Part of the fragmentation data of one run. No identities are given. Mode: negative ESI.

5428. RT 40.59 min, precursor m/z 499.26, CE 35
453.15 999

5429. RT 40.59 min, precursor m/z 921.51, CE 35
759.30 999
760.40 326
597.23 60

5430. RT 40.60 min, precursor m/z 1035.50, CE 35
989.14 999

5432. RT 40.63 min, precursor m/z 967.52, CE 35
921.32 999

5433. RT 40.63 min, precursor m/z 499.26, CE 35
453.20 999
454.16 46

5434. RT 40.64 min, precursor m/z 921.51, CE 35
759.24 999
760.39 381
597.34 83
727.87 53
873.40 40

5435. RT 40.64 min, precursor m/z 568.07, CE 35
347.80 999
520.85 290
206.98 226
521.83 135
304.04 126
500.61 110
218.94 62
522.67 59
508.69 45

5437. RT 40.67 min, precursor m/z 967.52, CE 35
921.43 999
920.78 102

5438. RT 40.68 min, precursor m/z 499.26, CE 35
453.14 999
442.87 95
451.69 65
454.08 62

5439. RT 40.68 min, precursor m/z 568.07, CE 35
347.93 999
520.90 241
207.00 142
304.04 141
521.95 87
523.01 60
500.65 56
510.81 55
498.81 47

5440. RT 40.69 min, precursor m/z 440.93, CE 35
218.83 999
220.84 866
372.68 173
160.95 138
219.84 137
286.86 122
162.94 99
288.84 76
394.06 54
396.82 53
395.86 42

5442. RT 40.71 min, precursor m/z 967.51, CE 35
921.33 999

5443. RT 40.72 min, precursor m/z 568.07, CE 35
347.91 999
206.99 213
520.93 178
304.05 153
500.55 91
347.11 81
521.85 72
348.95 58
498.50 57

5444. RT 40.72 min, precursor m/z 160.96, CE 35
124.99 999
160.95 991
130.99 292
112.92 230
143.05 173
115.93 107
88.95 105
92.76 91
97.00 75
116.88 72
117.89 60
125.84 48
132.83 42
72.68 42

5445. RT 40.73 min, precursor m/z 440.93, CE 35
218.88 999
220.87 771
372.94 199
219.95 177
286.92 163
160.98 129
288.94 72
162.81 72
394.93 62
371.94 60
221.79 50

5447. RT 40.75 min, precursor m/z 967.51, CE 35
921.33 999

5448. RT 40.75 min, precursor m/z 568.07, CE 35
347.82 999
304.11 218
207.06 178
520.91 131
500.91 76
521.66 65
522.40 51

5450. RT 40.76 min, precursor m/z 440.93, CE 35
218.87 999
220.91 901
372.78 183
219.91 134
160.86 131
286.94 106
371.93 91
162.87 86
288.93 67
395.09 59
397.02 47

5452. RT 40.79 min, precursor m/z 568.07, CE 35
347.87 999
304.13 196
206.91 177
500.73 84
521.28 80

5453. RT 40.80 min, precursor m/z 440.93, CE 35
218.85 999
220.85 752
372.77 190
219.85 141
286.79 115
160.89 105
288.89 82
394.17 82
394.97 72
162.95 61
372.07 57
395.75 53
222.01 46
396.70 42

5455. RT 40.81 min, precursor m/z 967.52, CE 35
921.35 999

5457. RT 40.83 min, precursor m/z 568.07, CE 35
347.84 999
304.16 160
206.98 159
500.33 103
218.87 61
521.63 48
324.93 47
520.84 46

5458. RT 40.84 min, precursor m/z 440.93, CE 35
218.79 999
220.88 706
220.08 229
372.77 192
160.96 166
286.82 134
394.93 96
372.01 91
162.72 90
288.91 84
396.76 83

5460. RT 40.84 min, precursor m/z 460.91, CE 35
402.77 999
403.85 151
413.71 75
218.96 73
160.94 59
415.56 56
414.58 49

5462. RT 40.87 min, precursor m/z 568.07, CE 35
347.77 999
207.04 219
304.11 155
500.85 85
521.94 77
508.91 44

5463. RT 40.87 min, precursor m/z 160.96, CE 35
160.95 999
124.90 354
130.92 180
142.91 171
112.96 82
101.05 77
72.96 48
70.93 23
97.08 22
92.80 17
115.17 17
145.04 17
82.98 15

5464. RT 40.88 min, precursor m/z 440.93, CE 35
218.89 999
220.91 785
286.86 178
219.89 170
372.86 165
160.86 136
162.69 109
394.93 103
288.92 88
395.88 83
221.90 61
396.63 59
394.07 56
304.85 55

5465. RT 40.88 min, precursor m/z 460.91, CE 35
402.79 999
218.89 112
403.82 111
414.93 74
413.91 57
160.89 44

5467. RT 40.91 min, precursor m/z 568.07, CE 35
347.93 999
207.00 185
303.98 182
521.69 73
510.92 67
500.80 48

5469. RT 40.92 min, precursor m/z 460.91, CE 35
402.78 999
403.93 144
218.87 101
413.68 54
392.94 52
161.01 51
415.67 48

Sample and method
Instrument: Thermo Scientific LTQ FT
